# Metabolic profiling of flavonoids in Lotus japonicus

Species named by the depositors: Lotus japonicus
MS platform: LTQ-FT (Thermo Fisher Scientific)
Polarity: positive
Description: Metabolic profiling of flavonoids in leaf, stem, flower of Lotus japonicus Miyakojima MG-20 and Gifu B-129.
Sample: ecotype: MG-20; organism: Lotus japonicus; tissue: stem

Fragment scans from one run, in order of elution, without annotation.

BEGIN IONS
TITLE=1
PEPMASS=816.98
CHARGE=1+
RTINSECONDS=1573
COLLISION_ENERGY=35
241.92 8
242.08 8
343.89 10
345.92 15
347.96 10
437.91 39
439.90 100
440.90 16
441.90 45
533.88 16
END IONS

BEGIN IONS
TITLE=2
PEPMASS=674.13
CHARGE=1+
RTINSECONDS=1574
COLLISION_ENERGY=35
233.10 43
234.15 8
297.04 100
298.03 18
298.98 45
314.67 8
437.79 9
439.90 23
441.87 13
543.15 10
END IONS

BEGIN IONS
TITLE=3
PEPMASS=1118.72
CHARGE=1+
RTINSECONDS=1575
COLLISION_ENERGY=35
859.21 23
891.13 32
900.97 22
942.57 21
1058.50 26
1082.55 21
1098.78 22
1099.41 32
1100.39 21
1101.37 100
END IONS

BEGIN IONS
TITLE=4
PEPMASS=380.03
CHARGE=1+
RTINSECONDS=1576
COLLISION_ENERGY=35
309.88 12
310.91 46
311.86 100
312.86 12
END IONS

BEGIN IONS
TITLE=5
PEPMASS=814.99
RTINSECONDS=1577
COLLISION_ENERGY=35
241.91 10
343.84 17
345.84 20
437.86 86
438.85 12
439.83 100
441.90 18
457.45 9
531.85 13
533.95 19
END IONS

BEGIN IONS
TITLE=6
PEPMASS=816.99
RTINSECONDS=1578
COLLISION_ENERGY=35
343.94 10
345.91 14
347.93 9
437.92 50
438.92 8
439.91 100
440.85 22
441.89 42
533.73 11
533.94 14
END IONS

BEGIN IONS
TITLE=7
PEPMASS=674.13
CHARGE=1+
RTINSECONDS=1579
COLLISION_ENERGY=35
233.06 46
234.17 8
294.93 12
297.00 100
297.99 20
298.97 42
437.90 10
439.79 29
441.74 9
441.96 13
END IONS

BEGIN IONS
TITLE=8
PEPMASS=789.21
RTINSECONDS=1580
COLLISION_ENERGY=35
283.17 5
318.90 75
319.90 9
464.90 100
465.97 9
481.03 12
608.81 6
626.86 31
766.00 6
766.71 6
END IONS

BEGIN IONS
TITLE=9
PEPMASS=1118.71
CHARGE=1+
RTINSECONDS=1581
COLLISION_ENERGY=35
680.29 23
1018.31 30
1078.82 45
1087.91 23
1095.00 39
1096.32 29
1099.44 34
1100.40 34
1101.18 100
1101.42 79
END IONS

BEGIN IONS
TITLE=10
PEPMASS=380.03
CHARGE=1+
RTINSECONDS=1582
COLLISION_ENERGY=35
309.92 11
310.92 39
311.90 100
312.87 12
363.89 4
364.08 4
END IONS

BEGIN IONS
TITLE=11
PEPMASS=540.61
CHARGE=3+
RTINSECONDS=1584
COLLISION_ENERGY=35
491.22 20
497.51 6
509.54 11
509.92 12
525.41 14
525.63 10
736.33 100
736.71 93
737.20 32
737.78 8
END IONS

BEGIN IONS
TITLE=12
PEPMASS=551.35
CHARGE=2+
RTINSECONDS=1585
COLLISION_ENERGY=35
324.15 64
467.85 25
494.58 22
504.98 22
631.63 27
690.28 27
778.23 100
779.28 37
988.26 26
989.19 18
END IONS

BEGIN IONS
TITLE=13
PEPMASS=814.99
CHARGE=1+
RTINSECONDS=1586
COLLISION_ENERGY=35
241.94 10
343.94 16
345.90 18
437.88 75
438.82 19
439.82 100
441.83 18
457.33 16
531.86 18
533.89 15
END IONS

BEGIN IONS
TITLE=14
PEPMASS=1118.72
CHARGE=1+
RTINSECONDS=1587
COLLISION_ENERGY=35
838.58 19
868.67 18
912.36 20
1003.62 30
1080.39 20
1086.04 17
1099.34 63
1100.58 23
1100.98 33
1101.31 100
END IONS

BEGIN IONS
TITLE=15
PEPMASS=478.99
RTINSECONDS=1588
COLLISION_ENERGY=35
437.87 100
438.83 16
455.38 11
END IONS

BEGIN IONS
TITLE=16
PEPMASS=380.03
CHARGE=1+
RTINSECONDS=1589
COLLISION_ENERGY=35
309.94 14
310.88 39
311.87 100
312.82 12
364.04 23
END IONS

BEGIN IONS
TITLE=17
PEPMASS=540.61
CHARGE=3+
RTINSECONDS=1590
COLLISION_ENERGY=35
491.13 16
491.95 7
494.83 7
509.56 17
525.37 7
525.54 7
583.04 5
736.18 100
736.82 64
737.79 5
END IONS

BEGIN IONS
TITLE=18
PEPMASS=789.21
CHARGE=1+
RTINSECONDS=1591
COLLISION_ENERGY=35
319.05 82
320.02 4
464.92 100
465.89 8
480.84 4
626.92 29
627.76 4
751.77 4
END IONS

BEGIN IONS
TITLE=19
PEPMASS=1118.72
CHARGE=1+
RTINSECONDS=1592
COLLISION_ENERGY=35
626.27 25
912.30 25
925.14 23
1058.86 26
1078.40 75
1086.00 24
1098.82 44
1101.11 100
1101.27 97
1101.54 56
END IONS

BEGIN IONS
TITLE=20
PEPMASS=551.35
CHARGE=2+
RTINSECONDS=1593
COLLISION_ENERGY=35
324.09 82
494.62 27
504.80 29
533.14 26
541.70 20
631.65 19
690.23 35
778.15 100
778.92 23
779.20 32
END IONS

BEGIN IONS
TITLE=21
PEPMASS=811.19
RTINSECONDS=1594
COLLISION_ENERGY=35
665.04 25
665.90 21
679.72 40
680.27 41
680.73 18
722.70 13
736.30 100
736.78 92
737.24 35
787.83 23
END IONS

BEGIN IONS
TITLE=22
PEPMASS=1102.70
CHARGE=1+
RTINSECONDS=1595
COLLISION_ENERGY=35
486.09 16
647.01 16
647.25 17
665.21 100
666.24 36
892.32 11
1043.33 28
1044.42 19
1083.55 17
1084.53 13
END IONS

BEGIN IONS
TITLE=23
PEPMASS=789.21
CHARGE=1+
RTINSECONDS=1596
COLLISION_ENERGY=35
318.99 84
464.90 100
481.05 4
626.83 24
END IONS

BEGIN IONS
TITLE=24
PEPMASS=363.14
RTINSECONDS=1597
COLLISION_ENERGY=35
230.88 7
248.87 8
327.80 4
346.04 100
347.00 16
END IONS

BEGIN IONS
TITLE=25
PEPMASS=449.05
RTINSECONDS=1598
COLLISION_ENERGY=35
406.91 3
407.86 100
END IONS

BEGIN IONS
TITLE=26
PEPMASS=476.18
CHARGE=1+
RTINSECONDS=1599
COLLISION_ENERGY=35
146.93 100
147.92 7
267.86 4
279.00 14
296.77 65
313.83 19
314.91 4
386.94 4
429.91 11
456.93 4
END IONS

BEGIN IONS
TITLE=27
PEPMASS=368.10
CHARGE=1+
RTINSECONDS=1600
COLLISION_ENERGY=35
226.91 3
270.96 9
282.04 15
306.02 7
324.01 100
325.00 13
335.08 3
END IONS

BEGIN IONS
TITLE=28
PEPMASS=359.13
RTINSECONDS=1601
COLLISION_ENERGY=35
196.99 100
313.01 7
END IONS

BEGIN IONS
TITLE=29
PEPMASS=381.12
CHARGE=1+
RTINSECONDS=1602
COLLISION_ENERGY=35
311.86 100
312.86 16
313.91 12
END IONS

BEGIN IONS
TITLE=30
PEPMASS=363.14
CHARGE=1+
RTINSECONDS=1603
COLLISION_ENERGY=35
230.82 6
248.83 7
327.80 3
346.01 100
346.92 12
347.11 13
END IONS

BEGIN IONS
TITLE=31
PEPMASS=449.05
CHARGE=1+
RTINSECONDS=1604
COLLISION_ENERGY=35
406.92 3
407.87 100
412.91 4
END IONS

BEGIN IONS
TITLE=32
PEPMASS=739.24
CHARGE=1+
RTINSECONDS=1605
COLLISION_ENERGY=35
381.09 100
END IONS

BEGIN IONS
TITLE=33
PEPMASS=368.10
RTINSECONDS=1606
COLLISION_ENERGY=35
226.92 5
271.00 10
282.05 17
305.94 6
324.05 100
325.00 16
END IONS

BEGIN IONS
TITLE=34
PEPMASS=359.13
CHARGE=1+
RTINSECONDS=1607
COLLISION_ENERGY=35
196.99 100
312.91 4
END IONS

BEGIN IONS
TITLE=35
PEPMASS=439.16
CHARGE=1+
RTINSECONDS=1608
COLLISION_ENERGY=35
200.91 5
202.75 7
202.95 9
213.95 10
259.00 18
259.91 100
276.88 8
277.11 9
409.04 5
424.01 6
END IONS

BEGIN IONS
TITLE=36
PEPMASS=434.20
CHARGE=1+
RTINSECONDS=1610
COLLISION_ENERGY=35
236.92 28
254.96 64
398.91 100
416.14 10
416.62 12
END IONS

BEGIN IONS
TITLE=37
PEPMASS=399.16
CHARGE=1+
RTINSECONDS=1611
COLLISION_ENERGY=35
130.96 23
160.85 4
163.00 62
201.00 11
205.08 5
218.99 11
237.01 100
237.98 4
238.16 4
313.91 3
END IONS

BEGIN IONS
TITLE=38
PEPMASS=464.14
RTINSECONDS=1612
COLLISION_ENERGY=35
198.95 80
223.00 18
230.87 30
248.88 25
265.92 18
288.95 40
392.86 56
410.76 45
428.82 100
446.60 57
END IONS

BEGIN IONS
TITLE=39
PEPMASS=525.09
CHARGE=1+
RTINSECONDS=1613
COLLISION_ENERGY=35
478.95 100
END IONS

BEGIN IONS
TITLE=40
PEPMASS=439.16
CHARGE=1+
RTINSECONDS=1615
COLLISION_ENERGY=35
200.88 21
201.94 27
202.93 34
258.97 59
259.96 18
277.06 100
408.09 28
409.12 23
421.03 35
424.14 31
END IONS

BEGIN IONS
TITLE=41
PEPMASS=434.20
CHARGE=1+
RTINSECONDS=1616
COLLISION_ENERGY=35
236.98 34
254.97 62
398.87 100
416.21 15
416.49 15
416.72 13
END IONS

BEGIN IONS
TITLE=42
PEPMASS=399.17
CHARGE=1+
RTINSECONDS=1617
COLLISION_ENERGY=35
130.93 22
160.96 6
163.00 66
163.99 5
201.00 10
205.00 4
218.83 7
219.03 7
236.96 100
237.91 4
END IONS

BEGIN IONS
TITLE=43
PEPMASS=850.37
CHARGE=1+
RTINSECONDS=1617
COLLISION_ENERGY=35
433.28 47
433.71 70
434.14 100
803.00 47
803.64 56
813.14 71
814.99 55
830.77 52
832.51 43
834.94 57
END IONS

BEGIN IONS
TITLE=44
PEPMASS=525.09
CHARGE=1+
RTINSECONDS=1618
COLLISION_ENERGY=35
478.96 100
END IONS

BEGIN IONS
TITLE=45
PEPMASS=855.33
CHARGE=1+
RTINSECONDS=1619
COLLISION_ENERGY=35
439.09 100
644.91 3
836.75 4
837.27 6
837.65 5
838.32 4
END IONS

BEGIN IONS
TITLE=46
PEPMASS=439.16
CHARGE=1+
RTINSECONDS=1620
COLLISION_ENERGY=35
202.95 69
258.95 100
260.05 28
277.04 83
407.90 59
408.11 38
421.06 42
422.02 33
423.83 41
424.02 36
END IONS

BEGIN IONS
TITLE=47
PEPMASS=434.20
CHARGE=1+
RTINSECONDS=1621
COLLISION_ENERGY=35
236.95 22
254.95 37
398.83 100
415.94 3
416.53 8
END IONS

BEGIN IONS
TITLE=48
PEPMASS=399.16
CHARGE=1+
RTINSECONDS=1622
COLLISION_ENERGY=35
130.92 22
160.89 5
162.99 63
163.96 6
201.01 11
204.98 4
218.98 12
236.96 100
237.99 6
END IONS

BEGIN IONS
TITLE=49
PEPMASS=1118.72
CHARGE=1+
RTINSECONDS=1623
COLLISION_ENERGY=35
737.58 34
847.76 52
853.22 41
909.59 33
1018.36 38
1057.73 33
1099.83 37
1100.32 31
1100.52 32
1101.28 100
END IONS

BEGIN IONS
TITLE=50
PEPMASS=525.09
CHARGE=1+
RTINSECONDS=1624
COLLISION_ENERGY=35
478.92 100
END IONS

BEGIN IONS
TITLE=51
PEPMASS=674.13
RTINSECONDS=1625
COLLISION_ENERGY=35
233.10 51
234.14 5
295.07 8
297.01 100
298.00 19
299.04 36
314.73 7
438.00 11
439.91 25
441.87 9
END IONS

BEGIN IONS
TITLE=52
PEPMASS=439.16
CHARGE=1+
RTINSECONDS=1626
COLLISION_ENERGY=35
185.05 32
200.93 32
202.96 50
259.05 100
277.04 79
408.16 45
409.10 54
421.00 32
421.89 42
422.16 51
END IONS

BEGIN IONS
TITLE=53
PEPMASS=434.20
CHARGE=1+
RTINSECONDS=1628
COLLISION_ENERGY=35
236.95 20
255.01 27
398.92 100
399.78 3
END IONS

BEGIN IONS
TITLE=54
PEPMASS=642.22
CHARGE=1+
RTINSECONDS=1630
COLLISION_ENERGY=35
192.96 25
279.04 13
281.98 30
299.95 79
301.00 13
311.03 100
312.10 22
323.05 51
329.87 15
340.92 57
END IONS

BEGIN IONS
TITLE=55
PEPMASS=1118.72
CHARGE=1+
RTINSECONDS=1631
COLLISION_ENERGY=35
609.09 46
682.64 27
736.88 25
738.86 32
940.09 37
968.65 43
1099.40 34
1100.66 27
1101.14 100
1101.49 89
END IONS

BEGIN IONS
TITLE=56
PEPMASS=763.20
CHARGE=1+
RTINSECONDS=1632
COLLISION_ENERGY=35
347.01 21
347.97 5
617.04 100
618.05 27
619.00 7
END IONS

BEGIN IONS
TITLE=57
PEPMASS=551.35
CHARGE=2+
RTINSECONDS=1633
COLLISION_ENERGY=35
324.06 67
494.73 20
533.09 36
541.27 22
632.22 23
690.23 24
778.21 100
778.98 19
779.37 35
988.41 25
END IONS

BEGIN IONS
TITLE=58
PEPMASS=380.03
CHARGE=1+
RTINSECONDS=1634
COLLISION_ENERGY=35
309.92 12
310.90 40
311.83 100
312.85 10
END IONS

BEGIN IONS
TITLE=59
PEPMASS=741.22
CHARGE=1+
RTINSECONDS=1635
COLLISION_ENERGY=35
271.05 100
272.01 9
416.95 76
417.88 11
578.94 57
579.76 9
580.06 10
END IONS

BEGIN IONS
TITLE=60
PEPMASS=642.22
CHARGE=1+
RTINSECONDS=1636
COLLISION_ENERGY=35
192.94 26
279.13 21
281.91 28
299.99 85
311.04 100
312.06 18
323.04 43
340.92 60
479.70 11
479.94 11
END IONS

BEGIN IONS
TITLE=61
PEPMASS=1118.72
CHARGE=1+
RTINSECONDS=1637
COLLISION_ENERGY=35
744.10 20
918.04 21
922.36 22
954.69 24
1070.39 20
1086.67 23
1089.67 25
1100.38 22
1101.36 100
1106.12 19
END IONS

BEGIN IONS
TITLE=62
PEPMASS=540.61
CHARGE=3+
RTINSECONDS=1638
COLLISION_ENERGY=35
491.25 21
491.81 8
509.46 10
509.80 10
510.09 6
525.58 8
525.98 5
736.32 100
736.72 80
737.23 35
END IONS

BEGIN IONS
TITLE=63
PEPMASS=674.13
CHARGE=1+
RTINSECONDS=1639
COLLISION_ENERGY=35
233.06 49
294.92 9
295.09 10
296.96 100
297.93 14
298.26 10
299.01 48
439.86 35
441.74 12
441.94 12
END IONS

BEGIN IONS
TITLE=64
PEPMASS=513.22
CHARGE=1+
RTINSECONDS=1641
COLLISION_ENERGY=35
301.12 100
318.95 44
336.99 19
349.19 10
459.13 34
466.00 24
467.00 68
468.00 15
477.06 74
494.95 36
END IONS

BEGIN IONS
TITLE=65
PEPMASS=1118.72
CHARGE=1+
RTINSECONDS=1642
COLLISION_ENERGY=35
790.11 30
790.73 42
791.02 76
791.98 59
792.91 26
949.68 30
1062.85 32
1098.67 27
1099.42 35
1101.36 100
END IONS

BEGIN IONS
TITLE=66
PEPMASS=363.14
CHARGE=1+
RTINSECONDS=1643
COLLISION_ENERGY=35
345.98 100
347.00 16
END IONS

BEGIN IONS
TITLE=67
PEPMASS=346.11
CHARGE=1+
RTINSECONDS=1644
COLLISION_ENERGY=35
146.94 39
147.87 60
165.00 50
165.95 100
263.94 31
283.92 26
284.10 34
309.72 17
328.05 87
329.13 24
END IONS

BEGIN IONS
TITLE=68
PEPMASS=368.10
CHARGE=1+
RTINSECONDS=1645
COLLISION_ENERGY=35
226.96 5
270.90 6
282.00 13
306.10 4
324.07 100
325.10 16
335.01 17
336.00 3
END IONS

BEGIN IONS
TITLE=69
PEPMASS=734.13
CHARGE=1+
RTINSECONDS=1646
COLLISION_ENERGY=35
321.97 65
322.92 9
323.11 9
363.96 50
407.83 100
408.80 13
569.84 38
647.96 34
648.92 8
689.87 11
END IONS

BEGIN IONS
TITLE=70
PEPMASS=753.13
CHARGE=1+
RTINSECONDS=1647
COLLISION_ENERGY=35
321.99 73
363.98 69
407.87 71
504.84 24
522.83 24
533.88 29
619.82 100
620.78 25
655.82 27
666.87 57
END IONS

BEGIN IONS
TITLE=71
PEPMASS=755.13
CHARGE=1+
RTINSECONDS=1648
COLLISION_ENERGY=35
322.00 37
323.99 39
363.98 38
365.99 30
407.87 47
409.82 31
619.85 100
621.77 56
655.71 30
666.91 43
END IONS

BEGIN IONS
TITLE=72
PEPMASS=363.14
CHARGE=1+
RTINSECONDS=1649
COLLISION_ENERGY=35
345.99 100
347.00 11
END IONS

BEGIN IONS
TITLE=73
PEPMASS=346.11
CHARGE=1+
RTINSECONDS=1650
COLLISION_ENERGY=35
139.74 11
139.93 10
146.93 11
165.01 11
165.90 10
248.04 10
284.01 41
301.91 27
328.06 100
329.02 30
END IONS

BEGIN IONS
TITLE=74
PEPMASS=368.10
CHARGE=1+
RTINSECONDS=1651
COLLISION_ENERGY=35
271.02 7
282.02 15
306.04 4
324.02 100
325.01 14
334.98 7
END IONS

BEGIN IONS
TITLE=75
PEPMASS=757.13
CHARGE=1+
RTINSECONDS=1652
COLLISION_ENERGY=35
323.92 41
325.91 45
365.92 50
409.81 52
411.88 45
621.82 100
622.82 45
623.77 57
668.92 50
670.90 46
END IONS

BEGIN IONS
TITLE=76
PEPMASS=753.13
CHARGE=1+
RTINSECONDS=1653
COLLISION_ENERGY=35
321.92 73
363.86 57
407.87 63
504.80 27
522.78 34
533.87 32
619.85 100
637.85 25
655.76 31
666.83 59
END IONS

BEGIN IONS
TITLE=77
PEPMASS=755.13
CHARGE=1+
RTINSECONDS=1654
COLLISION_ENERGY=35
321.96 65
323.91 51
363.99 51
407.78 51
409.88 45
619.82 100
621.78 59
655.78 46
666.90 53
668.86 42
END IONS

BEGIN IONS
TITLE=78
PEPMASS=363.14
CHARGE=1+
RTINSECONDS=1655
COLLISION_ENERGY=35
346.04 100
347.01 13
END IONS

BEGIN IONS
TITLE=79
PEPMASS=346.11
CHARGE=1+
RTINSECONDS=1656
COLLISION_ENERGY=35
139.97 15
225.12 6
247.97 6
259.87 6
284.02 53
285.04 9
301.94 16
309.91 5
328.02 100
329.05 22
END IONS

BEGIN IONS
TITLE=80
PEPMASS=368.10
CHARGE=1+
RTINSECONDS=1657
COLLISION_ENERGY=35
271.00 6
282.04 12
305.97 4
324.00 100
325.00 12
END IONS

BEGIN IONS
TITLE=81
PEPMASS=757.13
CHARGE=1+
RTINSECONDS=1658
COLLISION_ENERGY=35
324.01 49
326.00 43
366.00 41
368.00 34
409.85 47
621.79 100
622.82 32
623.79 54
668.91 51
670.86 35
END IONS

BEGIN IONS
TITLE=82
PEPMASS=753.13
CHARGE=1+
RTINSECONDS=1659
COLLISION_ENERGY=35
321.95 68
363.90 64
407.88 82
418.83 23
504.82 24
522.82 34
533.94 36
619.84 100
637.79 25
666.87 64
END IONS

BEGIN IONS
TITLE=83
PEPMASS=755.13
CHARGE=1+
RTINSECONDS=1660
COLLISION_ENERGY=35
321.92 52
323.93 41
363.92 51
366.00 34
407.91 62
409.90 39
619.80 100
621.83 48
655.83 43
666.87 58
END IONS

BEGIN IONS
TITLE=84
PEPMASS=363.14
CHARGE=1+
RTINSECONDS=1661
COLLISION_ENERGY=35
346.02 100
347.02 15
END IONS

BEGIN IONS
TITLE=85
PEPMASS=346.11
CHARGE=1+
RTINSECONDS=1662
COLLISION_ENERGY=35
139.97 11
223.99 10
284.04 57
285.00 12
302.04 15
303.60 13
303.80 11
305.82 19
327.99 100
329.01 21
END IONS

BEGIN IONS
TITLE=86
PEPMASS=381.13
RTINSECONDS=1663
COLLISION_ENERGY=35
201.83 7
311.90 37
312.91 4
313.87 3
364.00 100
365.00 9
END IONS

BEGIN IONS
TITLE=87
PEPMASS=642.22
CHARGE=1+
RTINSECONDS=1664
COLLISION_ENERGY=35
192.82 21
192.99 21
279.07 24
281.92 32
299.95 100
300.91 15
311.04 93
312.05 18
323.01 44
340.94 70
END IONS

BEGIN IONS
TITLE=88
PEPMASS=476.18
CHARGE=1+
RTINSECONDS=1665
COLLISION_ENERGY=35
146.95 50
165.00 80
188.94 20
206.95 29
260.95 17
279.00 100
296.85 21
308.79 32
326.71 54
429.92 18
END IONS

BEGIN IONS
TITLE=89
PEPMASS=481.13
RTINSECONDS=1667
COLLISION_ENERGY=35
184.87 3
317.01 100
317.99 8
349.03 6
438.96 11
439.91 57
440.83 11
457.58 7
END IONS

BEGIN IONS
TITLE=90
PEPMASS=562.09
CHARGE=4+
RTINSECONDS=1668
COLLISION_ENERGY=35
474.14 11
474.43 10
474.86 11
475.12 7
475.53 7
520.91 100
524.90 5
538.45 3
END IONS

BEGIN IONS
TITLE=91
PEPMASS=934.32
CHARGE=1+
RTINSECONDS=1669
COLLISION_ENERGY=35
279.05 10
308.89 3
326.60 9
475.86 100
887.89 4
915.84 3
END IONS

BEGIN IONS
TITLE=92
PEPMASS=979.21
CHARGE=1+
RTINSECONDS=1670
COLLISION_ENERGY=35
388.86 38
520.87 100
521.94 17
652.91 26
682.85 31
814.80 44
815.03 45
846.88 93
847.79 19
848.03 19
END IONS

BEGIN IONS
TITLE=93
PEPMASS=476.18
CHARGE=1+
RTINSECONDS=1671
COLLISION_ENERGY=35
146.95 42
164.96 54
188.99 21
206.97 20
279.01 100
308.76 23
309.02 21
311.99 13
326.64 37
343.93 12
END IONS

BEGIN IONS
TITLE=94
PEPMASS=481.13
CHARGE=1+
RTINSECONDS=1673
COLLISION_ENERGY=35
317.00 100
317.99 11
349.01 4
438.96 3
439.89 14
440.86 3
END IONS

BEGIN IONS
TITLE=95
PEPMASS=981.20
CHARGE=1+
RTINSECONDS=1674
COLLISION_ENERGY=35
388.90 33
520.94 74
522.91 66
652.97 29
682.87 29
815.00 60
816.96 33
846.95 100
847.91 37
848.86 52
END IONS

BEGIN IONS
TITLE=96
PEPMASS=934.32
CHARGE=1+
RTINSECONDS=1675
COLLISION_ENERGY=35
279.03 10
326.29 3
326.63 7
475.90 100
704.36 4
704.54 5
END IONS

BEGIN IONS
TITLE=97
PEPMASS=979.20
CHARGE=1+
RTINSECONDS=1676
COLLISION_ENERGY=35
388.87 44
520.91 100
521.91 28
652.98 29
682.85 40
714.88 24
814.88 50
815.11 44
846.88 89
847.79 23
END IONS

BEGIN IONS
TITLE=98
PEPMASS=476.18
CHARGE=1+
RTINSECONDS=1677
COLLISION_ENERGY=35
146.96 56
164.95 87
188.93 22
206.91 29
260.91 16
278.96 100
296.82 18
308.82 35
326.52 42
326.76 41
END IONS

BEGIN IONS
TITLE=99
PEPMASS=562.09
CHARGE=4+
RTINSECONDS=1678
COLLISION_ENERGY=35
428.92 5
474.14 15
474.55 21
475.17 9
475.50 10
475.85 8
512.45 3
520.90 100
524.83 7
END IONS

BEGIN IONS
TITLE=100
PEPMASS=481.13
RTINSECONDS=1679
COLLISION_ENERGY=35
316.99 100
317.91 13
348.89 4
438.74 6
438.93 7
439.85 51
440.86 10
457.31 5
457.57 4
463.04 4
END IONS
